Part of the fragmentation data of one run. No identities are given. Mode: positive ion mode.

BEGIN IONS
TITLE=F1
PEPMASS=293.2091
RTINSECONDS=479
80.0861 8
81.0708 10
95.0858 15
115.9581 12
121.0870 18
133.0996 13
133.9668 17
137.1156 12
149.0255 16
155.1152 13
157.0173 7
173.1609 18
190.1665 12
197.0500 15
201.1301 15
203.0898 10
216.0312 15
220.1120 13
221.1214 45
222.0537 10
225.0416 8
225.0813 10
227.9566 12
229.9513 11
254.2166 13
273.1441 23
278.9303 15
293.2051 100
END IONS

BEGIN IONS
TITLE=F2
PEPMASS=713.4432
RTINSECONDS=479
102.0681 6
119.0833 5
121.0632 12
121.0932 5
124.0819 6
133.0871 11
134.0893 8
142.0599 5
144.0358 6
146.0930 5
177.1104 22
249.1882 5
256.0314 5
321.2384 6
363.2879 6
397.2429 6
411.2212 5
422.2238 9
638.4050 5
639.2894 5
650.0134 7
665.3690 6
682.3768 6
710.4742 9
711.3433 6
711.4052 13
711.4576 12
713.4448 100
END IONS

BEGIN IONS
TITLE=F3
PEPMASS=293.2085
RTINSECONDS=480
85.1017 11
121.0994 9
128.9908 7
133.1059 16
149.0184 33
150.0236 9
150.1089 9
165.0520 9
175.0327 9
180.0581 8
185.1579 8
188.0609 12
190.9813 7
193.1243 11
204.1215 6
207.2049 9
221.1219 20
222.1260 8
227.0227 8
246.1532 10
249.1418 9
251.0535 7
255.0147 9
268.9854 7
281.1846 9
291.1889 8
291.2372 9
293.2084 100
END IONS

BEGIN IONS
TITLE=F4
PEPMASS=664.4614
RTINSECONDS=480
97.0661 14
102.0669 16
133.0873 35
146.0939 12
149.0355 13
155.1046 14
157.0880 13
159.0296 13
177.0093 14
184.0756 13
190.1140 13
235.0194 16
252.1129 13
259.2116 17
271.1812 18
275.2327 15
276.1484 19
287.1628 13
303.2024 13
306.6817 13
575.1898 12
601.4643 12
629.5992 15
647.4479 39
648.4394 26
662.2886 17
662.4650 14
664.4657 100
END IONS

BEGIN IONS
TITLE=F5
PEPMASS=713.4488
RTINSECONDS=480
87.0441 7
89.0588 14
102.0651 11
110.0702 6
111.0736 6
127.0757 7
133.0850 18
137.0578 6
169.0838 7
185.0797 7
189.0767 6
190.1236 7
193.0865 7
195.0609 7
210.1202 7
213.1463 8
213.1880 6
236.1286 13
241.0590 6
311.0734 9
417.2652 6
454.1839 6
602.5499 7
660.0499 6
709.4631 8
710.4616 9
711.3788 10
713.4470 100
END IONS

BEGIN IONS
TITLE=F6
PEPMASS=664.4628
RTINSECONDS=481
83.0303 14
89.0596 23
121.0656 22
124.0807 18
133.0851 34
146.0933 34
147.0811 17
184.0769 31
191.0983 19
233.1865 21
242.0905 16
289.1117 19
309.1899 25
311.1615 16
321.2461 29
327.1852 17
358.1053 16
361.2122 19
363.1458 18
564.0013 17
612.0176 24
622.0405 20
642.1036 23
647.4319 30
661.4335 26
662.4284 15
662.4781 40
664.4641 100
END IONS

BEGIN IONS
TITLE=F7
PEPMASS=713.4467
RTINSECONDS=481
115.0739 12
133.0898 12
146.0949 10
171.0134 11
174.9182 14
177.0146 10
179.1112 13
184.0734 11
192.1200 15
195.0642 20
209.1174 13
230.1139 14
244.1220 11
246.0864 15
281.0953 20
291.0738 11
295.1767 17
337.2353 19
398.2199 13
433.0659 11
453.1777 21
480.2615 14
579.3323 11
679.0171 14
711.0513 15
711.2247 16
711.2862 62
713.4514 100
END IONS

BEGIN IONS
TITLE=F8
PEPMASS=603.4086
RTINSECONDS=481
89.0603 100
97.0635 51
131.0715 51
133.0830 96
134.0917 71
141.1323 62
151.0366 51
153.0522 61
161.0555 55
165.0954 61
178.0788 59
179.1269 61
259.2087 49
269.0969 52
270.9200 90
273.1042 49
316.9549 72
373.2519 52
378.0450 55
407.3534 68
435.3081 54
494.3095 62
505.3641 51
520.2761 64
555.0619 68
569.3710 51
600.4794 55
603.4110 90
END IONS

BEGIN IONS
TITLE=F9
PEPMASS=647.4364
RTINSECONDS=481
80.0560 98
87.0421 68
89.0600 61
95.0840 66
102.0682 59
133.0769 98
147.0765 61
166.0901 69
184.0717 88
191.1035 68
193.0841 64
227.0879 75
234.1861 69
257.0122 63
335.2557 80
337.2409 66
351.2129 95
351.2996 80
362.9790 63
380.9908 64
387.9993 69
424.0156 92
513.1978 85
519.9265 68
585.2966 68
586.4961 61
632.4041 66
644.4960 100
END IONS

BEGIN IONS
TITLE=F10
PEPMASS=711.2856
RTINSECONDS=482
89.0610 29
117.0769 13
133.0882 11
144.0779 13
165.0902 11
177.1143 26
184.0753 22
195.0610 34
237.1439 12
281.0976 18
315.1754 14
346.2272 11
367.1355 53
453.1756 15
453.2416 12
535.3335 11
539.2062 13
621.6957 12
625.2410 11
627.7741 11
682.9505 11
692.4650 15
704.4965 11
707.4953 20
708.4818 48
709.4423 12
709.4880 14
711.2837 100
END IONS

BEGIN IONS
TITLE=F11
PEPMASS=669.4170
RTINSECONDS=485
80.0557 5
89.0576 11
133.0818 5
133.1008 5
133.9695 5
163.1185 6
172.9993 6
190.1140 6
217.0775 5
254.1381 5
299.2559 6
309.2020 6
318.7502 7
321.2510 5
322.2554 7
335.7090 5
349.2692 5
367.2418 5
374.1996 5
379.1335 6
402.1801 6
513.3145 7
523.1069 6
597.3251 5
631.5856 5
666.4722 5
667.4095 7
669.4166 100
END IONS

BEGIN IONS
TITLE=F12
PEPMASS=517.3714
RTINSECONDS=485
113.0607 11
119.0824 10
121.0644 10
121.1003 8
123.0040 10
124.0180 9
127.1500 13
133.0848 8
137.0947 12
140.0695 8
141.0903 10
163.0065 8
165.0509 8
177.0528 9
189.0439 9
237.0094 9
264.2742 8
270.2167 9
289.2111 11
301.0889 10
334.0746 9
348.1821 10
406.9954 9
461.5196 8
483.1753 9
514.2810 11
515.3713 8
517.3693 100
END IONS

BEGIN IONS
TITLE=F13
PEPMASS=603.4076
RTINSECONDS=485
103.0401 57
107.0829 45
116.0048 54
117.0860 52
156.1045 54
165.1254 60
176.0959 69
193.1092 62
205.1070 49
207.1026 78
233.1127 55
233.1980 57
239.1286 51
295.1579 69
334.8542 49
359.1721 51
397.1833 63
415.2646 77
528.1246 49
541.2704 51
570.0869 54
585.0244 46
588.3373 57
589.0558 49
600.1906 52
600.4761 100
601.3543 48
601.3870 55
END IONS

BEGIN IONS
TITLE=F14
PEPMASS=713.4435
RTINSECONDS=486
80.0548 11
86.0959 9
89.0589 11
101.0594 12
133.0814 12
146.0702 10
146.0996 11
155.0676 11
167.8944 9
172.0850 8
177.1152 11
179.1397 10
241.0807 10
255.2284 13
259.1124 11
265.1580 10
287.1617 12
304.1931 11
353.9936 11
375.2139 9
400.2340 11
408.2258 10
430.9485 9
591.2872 13
645.6276 11
676.4125 10
709.4965 11
713.4471 100
END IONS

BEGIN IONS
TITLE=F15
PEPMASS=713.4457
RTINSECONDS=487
121.0593 2
125.0581 2
151.0011 2
155.0783 2
156.0709 3
168.1102 3
169.0118 2
169.0458 2
174.9985 2
183.0823 2
184.0768 3
234.9935 3
243.1493 2
269.2265 2
271.1541 3
276.0105 3
287.0027 2
297.1514 2
327.1874 2
337.0214 3
363.1461 2
384.2725 2
421.2338 2
443.2046 2
472.7054 3
698.4642 2
709.4817 2
713.4434 100
END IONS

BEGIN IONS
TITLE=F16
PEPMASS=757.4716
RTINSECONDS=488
89.0604 7
90.0630 2
110.0668 2
124.0770 2
133.0877 2
155.0679 4
184.0723 16
195.0994 2
210.9131 2
267.0838 2
268.0538 2
273.1112 2
274.0699 2
301.0320 2
306.1213 2
360.0244 2
453.2881 2
471.9672 2
564.6398 2
681.1918 2
685.3857 3
707.2835 2
753.5167 2
754.5335 3
754.9151 2
755.1752 2
755.3358 2
757.4689 100
END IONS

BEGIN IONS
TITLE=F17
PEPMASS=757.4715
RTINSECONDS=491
80.0547 1
89.0624 2
133.0869 2
155.1022 1
156.0778 1
166.0845 2
171.0636 1
184.0712 1
184.1102 1
186.0874 1
199.0919 1
202.0974 1
271.1495 2
278.2229 1
358.9428 1
391.2028 1
419.2243 1
479.2478 1
507.2745 2
508.2889 1
523.2689 2
685.3727 3
737.4936 1
753.5240 4
754.5094 1
754.5435 1
755.5189 3
757.4724 100
END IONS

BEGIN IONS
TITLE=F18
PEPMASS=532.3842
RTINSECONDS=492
87.0430 9
89.0591 19
121.0641 29
133.0853 30
147.0808 26
149.0974 6
165.0930 26
177.1111 14
201.1178 6
202.0574 6
209.1186 6
213.1163 6
221.1417 6
233.1907 31
247.2061 7
277.2156 30
278.2289 8
321.2111 7
365.2682 7
403.2362 41
404.2323 7
424.8987 6
425.3152 6
515.3539 97
516.3610 49
517.3632 8
530.3651 6
532.3893 100
END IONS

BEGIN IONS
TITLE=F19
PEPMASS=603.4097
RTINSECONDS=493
89.0593 100
94.0648 45
95.0851 42
124.0801 64
127.0332 47
133.0853 73
134.0899 98
137.0945 46
145.1037 61
165.0891 46
177.1204 48
183.0892 58
190.9460 55
192.1093 54
217.1288 54
221.1456 63
303.2335 77
348.6533 47
380.7150 54
397.2469 53
415.2450 89
478.2821 46
491.2885 66
491.3116 73
507.9915 48
553.2337 60
601.3010 66
603.4081 87
END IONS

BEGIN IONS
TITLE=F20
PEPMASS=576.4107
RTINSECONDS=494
89.0595 14
121.0639 28
128.1112 8
133.0896 10
175.1001 7
177.1131 9
184.0760 10
191.0963 10
233.1867 15
235.0863 9
265.1934 8
275.2345 8
277.2138 23
291.2457 11
311.1055 9
321.2513 7
349.1620 9
409.9507 7
447.2583 13
485.0009 8
517.3872 10
531.5040 8
558.3353 9
559.3980 16
560.3996 8
571.0353 8
573.4105 11
576.4096 100
END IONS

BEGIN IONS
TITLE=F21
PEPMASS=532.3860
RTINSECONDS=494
121.0650 31
133.0857 48
147.0814 27
159.1167 26
165.0890 28
167.0679 23
176.9489 29
178.1098 31
179.0380 21
185.0582 32
207.0966 22
227.0323 32
233.1894 44
265.1436 29
277.2244 23
281.0287 29
287.2837 24
293.9127 26
312.0578 40
355.1710 23
364.1934 24
384.9895 25
389.1624 23
403.2413 31
404.2345 34
447.2275 23
515.3573 50
532.3939 100
END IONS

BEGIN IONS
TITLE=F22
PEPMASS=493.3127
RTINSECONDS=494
76.9725 12
89.0602 22
95.0891 11
112.9967 12
113.0557 16
127.1457 11
164.0032 10
180.9872 14
195.1226 14
203.1000 15
205.0818 10
206.0100 11
231.1102 12
233.1880 10
250.9596 11
252.1423 11
253.1046 10
279.0096 11
320.8120 11
327.1965 23
355.2225 10
378.3326 12
423.0502 14
436.5129 12
447.2921 12
491.2069 10
491.3102 20
493.3116 100
END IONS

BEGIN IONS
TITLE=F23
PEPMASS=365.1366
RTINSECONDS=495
89.0599 8
99.1179 6
121.0659 7
123.0716 6
151.0405 6
153.0516 5
157.0648 7
195.1379 4
196.1256 5
233.1669 4
247.1991 7
251.0277 7
263.1945 6
271.2406 5
275.1461 3
277.0980 7
301.1261 3
307.2617 8
322.2406 8
323.0193 9
333.6696 5
343.1707 7
363.1649 5
363.1965 7
363.2481 4
363.3008 6
365.1321 100
END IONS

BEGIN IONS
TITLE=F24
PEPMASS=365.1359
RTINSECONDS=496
95.0841 4
123.0757 4
156.1044 4
157.0806 5
169.0324 4
171.0144 4
171.1185 7
185.1512 5
189.0530 5
195.1169 4
231.0175 4
251.0267 4
275.0705 7
280.1495 5
305.2504 5
307.0293 5
309.1077 4
327.1455 4
329.2812 4
339.8117 6
341.1464 4
343.7221 4
346.9418 4
350.3000 4
355.6850 6
363.2465 6
363.2955 4
365.1375 100
END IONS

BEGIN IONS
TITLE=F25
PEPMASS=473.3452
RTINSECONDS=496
85.1009 5
86.0605 7
95.0487 12
103.0379 6
115.0751 6
134.9729 6
137.1072 9
141.0631 7
154.9285 6
167.1155 7
173.1308 10
177.1044 6
203.1104 10
207.0699 7
241.2266 7
243.2353 6
244.9367 6
285.0963 6
357.3019 6
381.2285 6
389.2614 7
389.3047 6
395.2730 6
421.3101 6
432.0587 10
437.3743 7
458.1327 7
473.3412 100
END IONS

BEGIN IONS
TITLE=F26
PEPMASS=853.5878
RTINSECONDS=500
89.0635 11
109.1049 5
113.0580 5
125.0981 5
145.1249 7
184.0717 10
185.0546 5
193.1180 5
245.9375 4
299.1122 5
313.2997 5
321.2003 5
339.9376 6
359.0685 6
395.3780 7
478.2346 5
603.9596 5
609.0950 5
675.9662 7
718.9522 9
771.1938 6
792.2956 5
795.3854 6
807.9989 37
827.7277 6
849.6401 7
851.4587 5
853.5839 100
END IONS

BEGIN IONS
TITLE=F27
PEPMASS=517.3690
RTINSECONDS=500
79.0574 6
89.0602 8
95.0525 10
185.0109 6
204.1223 7
212.1529 10
213.0540 9
221.0014 6
221.0532 7
223.0096 7
227.1230 7
259.0226 7
268.1035 7
274.0726 9
279.2391 9
353.2682 8
376.9439 7
399.0206 8
417.3333 8
429.7799 8
433.3940 8
483.3313 7
497.2074 6
505.0004 9
506.3496 8
515.3160 12
515.3599 10
517.3705 100
END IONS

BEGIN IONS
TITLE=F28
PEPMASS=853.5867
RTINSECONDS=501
81.0704 6
143.0686 5
152.1113 6
173.9959 6
181.0804 5
237.1176 5
238.9643 5
259.0128 5
265.1620 5
321.0306 7
328.0830 5
339.1415 6
345.1931 5
354.1242 5
398.0738 5
402.3384 6
469.9729 5
470.2645 7
512.0765 6
675.9775 8
808.0031 28
808.9980 14
810.0155 6
837.5605 5
849.6329 9
850.0364 6
851.5388 8
853.5837 100
END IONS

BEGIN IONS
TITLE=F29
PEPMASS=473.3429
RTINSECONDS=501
92.9873 10
99.0383 8
123.1197 10
135.1223 9
145.0514 12
153.0911 10
153.1310 11
191.0677 9
207.0530 11
209.0846 17
241.1630 10
245.0743 21
257.2516 12
260.1335 14
289.1737 12
303.0883 9
359.1067 9
366.9462 9
373.2101 9
377.3087 9
382.1149 9
409.0176 10
413.2717 17
415.1618 9
428.1978 12
430.0575 9
451.0448 10
473.3450 100
END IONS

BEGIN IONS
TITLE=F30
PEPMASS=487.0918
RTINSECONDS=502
102.0750 19
123.0426 14
123.0808 15
125.0175 10
143.1025 12
151.1138 11
159.1116 18
173.0822 16
189.1114 12
209.1203 12
228.0619 12
243.1123 12
247.2030 13
249.1821 10
269.9763 12
275.1621 13
285.1950 11
352.2260 10
354.2983 10
359.2146 12
383.2363 10
428.5209 11
431.0907 13
452.1019 12
455.5141 16
485.1331 15
485.3083 15
487.0938 100
END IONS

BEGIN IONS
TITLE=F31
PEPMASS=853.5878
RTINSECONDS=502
87.0416 7
117.0856 8
120.0820 10
124.0425 8
173.0995 8
184.0773 19
188.1058 8
196.0296 7
205.0131 7
315.3882 11
337.9282 9
363.1849 7
367.1261 9
370.2861 8
407.2502 8
419.7526 8
462.2765 8
491.2625 7
505.2771 7
543.9502 7
564.9689 7
665.0840 8
779.5110 8
808.0099 26
808.9829 14
818.0152 8
850.0502 12
853.5872 100
END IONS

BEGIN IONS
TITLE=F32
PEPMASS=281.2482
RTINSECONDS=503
82.9034 16
83.0824 25
86.1065 15
95.0513 20
99.0469 39
100.0379 15
111.0875 16
117.0684 18
121.1036 16
123.0774 16
123.1230 26
127.0746 47
135.1174 26
137.0953 18
145.0197 23
150.0220 15
176.1502 16
181.1291 19
193.1873 19
195.0928 16
205.1907 16
217.0329 18
245.2234 47
246.2264 21
247.2544 16
263.2336 22
279.2281 18
281.2518 100
END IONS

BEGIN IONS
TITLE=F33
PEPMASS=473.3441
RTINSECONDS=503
123.1198 7
136.0094 8
151.0358 9
155.1076 8
183.0531 8
205.1106 7
217.1582 7
219.1950 9
239.2466 8
240.7349 7
242.0710 7
259.2070 9
292.2819 12
304.2011 7
322.1283 8
345.1945 8
363.1674 7
367.2649 7
387.2080 8
398.9147 13
415.2151 7
422.2072 7
429.5080 9
453.2107 9
454.3486 7
471.2704 15
471.3054 11
473.3481 100
END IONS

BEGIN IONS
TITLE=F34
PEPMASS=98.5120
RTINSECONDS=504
77.9972 28
85.0226 19
87.0028 38
96.0091 100
97.0105 52
END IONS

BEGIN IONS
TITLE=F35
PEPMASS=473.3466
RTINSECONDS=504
86.0340 7
108.0847 7
111.0485 6
117.0902 7
161.0997 6
163.0152 7
163.1126 13
171.0302 6
176.1392 6
195.0471 6
195.0753 7
203.0892 8
231.0337 6
254.9604 6
270.1611 6
291.2314 8
309.1653 8
359.2504 7
365.1320 7
379.0147 8
385.1888 7
448.0021 7
450.9788 7
457.3363 7
470.2697 6
470.3438 7
471.3131 8
473.3438 100
END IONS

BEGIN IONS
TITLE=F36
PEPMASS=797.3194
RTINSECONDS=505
83.0118 8
99.0441 12
125.0224 9
159.1218 12
184.0743 59
195.0611 13
205.0900 10
216.0658 10
217.1252 13
258.0246 9
278.1473 8
281.0961 22
282.1015 9
327.1501 8
329.8976 8
344.9951 10
367.1346 14
402.2333 8
414.1839 8
453.1829 14
454.1754 11
497.2872 8
625.2415 15
626.2365 11
704.3328 10
733.0455 14
742.4427 8
797.3223 100
END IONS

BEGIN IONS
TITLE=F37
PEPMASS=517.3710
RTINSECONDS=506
89.0576 5
109.1023 8
121.0290 5
133.0826 4
134.0878 5
135.0822 5
156.0926 4
159.0964 7
175.0069 4
188.0035 5
199.0969 6
202.1110 4
205.1636 5
228.1306 4
245.1371 5
255.1207 5
266.0156 5
294.1527 5
303.2634 5
342.9726 4
371.2415 5
431.3791 6
456.2992 5
497.3988 4
515.1934 4
515.3060 6
515.3682 6
517.3737 100
END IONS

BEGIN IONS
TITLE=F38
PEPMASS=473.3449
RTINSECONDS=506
90.0609 5
117.0425 5
119.0836 4
174.0242 5
176.0277 4
179.1056 6
184.0710 4
193.0853 4
202.9628 4
255.0645 6
301.1453 4
315.1686 5
326.2513 5
327.2615 4
333.2080 5
333.2695 4
359.2415 4
377.2099 4
387.0587 5
409.0857 6
410.0003 5
413.2956 7
427.1757 5
429.2195 5
435.0828 5
464.2208 6
471.3050 4
473.3447 100
END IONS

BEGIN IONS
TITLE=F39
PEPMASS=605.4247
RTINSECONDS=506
83.0862 6
90.9773 7
113.0633 7
124.0835 6
129.0557 7
133.1012 5
146.0885 6
163.0772 6
169.0907 7
181.1636 6
184.0565 6
185.0779 6
192.9867 5
225.0728 7
238.1671 5
280.1611 5
307.1995 5
324.2520 6
327.1986 7
432.7138 5
435.2249 5
497.1524 6
518.5066 5
554.4073 5
603.3118 5
603.3733 12
603.5463 5
605.4268 100
END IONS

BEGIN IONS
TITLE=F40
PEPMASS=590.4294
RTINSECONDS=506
115.9644 24
121.0647 30
128.0332 30
133.0833 76
179.0801 32
184.0680 52
187.1492 48
193.0910 33
233.1757 29
270.9895 26
291.2422 31
297.2446 30
301.1362 46
312.9549 27
315.1824 29
357.0332 24
392.7867 25
397.1929 24
399.0835 29
421.7086 29
443.1668 29
448.2984 34
525.0240 33
571.4365 29
573.4075 57
574.5440 25
587.4526 40
590.4249 100
END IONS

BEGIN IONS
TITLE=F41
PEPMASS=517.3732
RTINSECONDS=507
95.0838 5
99.0807 5
115.0755 6
156.9862 4
163.0760 5
165.0137 5
165.0875 5
166.0842 4
171.1051 5
174.0517 5
203.9710 7
227.0327 7
228.2072 5
237.1564 6
239.0925 5
243.1198 4
273.1809 8
301.1368 9
369.2738 5
401.1189 5
438.2693 8
471.3265 5
479.2245 6
485.3500 5
514.2925 8
514.4703 5
515.3661 9
517.3728 100
END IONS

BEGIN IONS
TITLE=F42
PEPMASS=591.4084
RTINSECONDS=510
113.0264 3
135.0787 3
150.0238 3
164.0872 3
195.0214 3
198.9390 3
237.1066 3
244.1732 4
250.1065 5
253.2371 4
254.1460 4
279.1638 3
281.0129 4
309.0245 3
309.1890 5
345.1590 3
363.2263 4
392.3285 4
406.1438 3
459.0342 3
473.0146 4
473.9908 3
495.2664 3
517.2997 3
573.3988 12
574.3411 3
589.2621 4
591.4099 100
END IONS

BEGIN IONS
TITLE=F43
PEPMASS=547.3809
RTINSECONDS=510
99.0413 3
119.0829 5
148.0925 4
161.1324 3
163.0967 8
177.1195 4
207.0930 4
215.9720 3
221.1412 4
227.1310 5
247.9287 4
272.1255 4
275.1600 4
278.1803 3
295.1623 4
300.1627 5
315.0122 4
359.0337 3
399.2060 4
463.1373 5
487.3852 3
509.1922 3
512.5869 5
519.1224 5
529.2884 4
529.3596 7
545.2576 4
547.3820 100
END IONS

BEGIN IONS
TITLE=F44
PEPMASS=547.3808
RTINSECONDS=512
95.0828 4
121.0602 8
129.9855 7
133.0860 6
139.0087 8
139.0749 5
149.9904 5
154.1506 5
164.0434 4
169.0530 5
220.0778 4
247.2293 6
262.8008 5
265.1393 6
269.1350 6
291.2354 8
315.1833 6
317.1901 5
355.2236 5
375.2505 6
393.2191 5
412.3117 5
467.2389 4
504.0098 5
510.0387 4
544.3596 5
545.3325 5
547.3808 100
END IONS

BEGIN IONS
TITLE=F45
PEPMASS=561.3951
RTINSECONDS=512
122.0684 3
133.0825 5
139.1108 3
141.0144 3
151.0414 4
151.1086 4
174.1202 4
177.1097 3
178.1141 3
184.0701 5
189.1005 4
210.0512 3
213.1131 4
255.0748 3
257.0689 3
283.2184 3
433.2804 4
449.3513 3
474.0340 4
482.1727 3
487.2905 5
498.1976 3
520.0037 3
523.2350 5
523.4205 4
525.3929 3
559.3928 6
561.3979 100
END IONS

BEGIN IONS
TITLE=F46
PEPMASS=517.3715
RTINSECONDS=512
99.0064 5
120.0664 5
121.0983 4
146.0732 6
171.0848 4
193.1235 3
195.1033 5
239.1492 4
249.0490 5
259.1148 5
275.1213 5
285.1445 4
307.1871 4
319.1249 3
376.0768 4
399.2586 4
405.2325 5
412.9916 4
436.3774 3
437.9773 3
455.3351 5
464.3196 6
476.5374 6
497.0120 4
499.3455 6
514.1550 4
515.3456 5
517.3691 100
END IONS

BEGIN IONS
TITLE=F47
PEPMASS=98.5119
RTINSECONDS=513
82.9976 10
87.0031 100
88.0038 39
96.0078 67
END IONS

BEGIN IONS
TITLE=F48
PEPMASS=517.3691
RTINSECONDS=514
89.0597 6
133.0842 5
147.1144 6
156.9493 7
171.0589 6
176.1172 7
182.1046 6
194.0850 7
201.1210 8
226.1813 6
237.1238 5
239.1535 6
243.1526 5
253.2187 5
261.2183 6
279.1600 5
305.2345 5
339.0446 5
359.1620 9
447.2413 5
455.2418 5
463.0112 6
463.0400 5
483.3380 5
497.1505 5
507.4991 7
515.3438 13
517.3731 100
END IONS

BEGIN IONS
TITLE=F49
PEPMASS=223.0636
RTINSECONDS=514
97.9689 17
108.0866 16
109.1004 15
113.9632 15
131.9738 12
137.9659 32
143.0029 21
149.0300 12
159.9555 13
159.9961 15
166.0915 13
170.8883 21
181.0887 15
181.9460 13
191.0045 15
200.9749 13
201.0121 6
207.0328 30
208.0236 10
209.0224 19
214.9842 17
223.0606 100
END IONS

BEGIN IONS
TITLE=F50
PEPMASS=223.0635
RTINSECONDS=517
79.0530 3
91.0554 6
98.9752 6
113.9637 4
134.0114 2
158.9666 6
177.9517 6
178.9264 4
180.9834 8
183.0257 6
191.0047 5
192.0011 6
200.9676 7
206.0132 5
207.0321 40
207.1395 4
207.1665 6
208.0346 11
209.0108 23
212.0626 8
214.9844 5
219.9833 5
221.1092 5
223.0633 100
END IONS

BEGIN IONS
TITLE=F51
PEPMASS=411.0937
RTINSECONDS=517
83.0832 2
117.9992 3
123.0844 2
150.1028 2
155.1427 2
168.0462 2
169.0621 3
192.0625 2
209.0286 3
211.0092 2
212.0147 2
222.2350 2
223.0645 3
223.1006 2
223.1183 2
225.0614 3
226.0433 6
226.0860 2
227.0210 2
227.0421 2
228.0393 2
264.2716 2
325.1393 2
359.6530 3
395.2582 2
403.1528 2
409.2958 3
411.0929 100
END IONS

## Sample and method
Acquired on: maXis 4G
Run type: blank
Title: Nobel twin study blood plasma
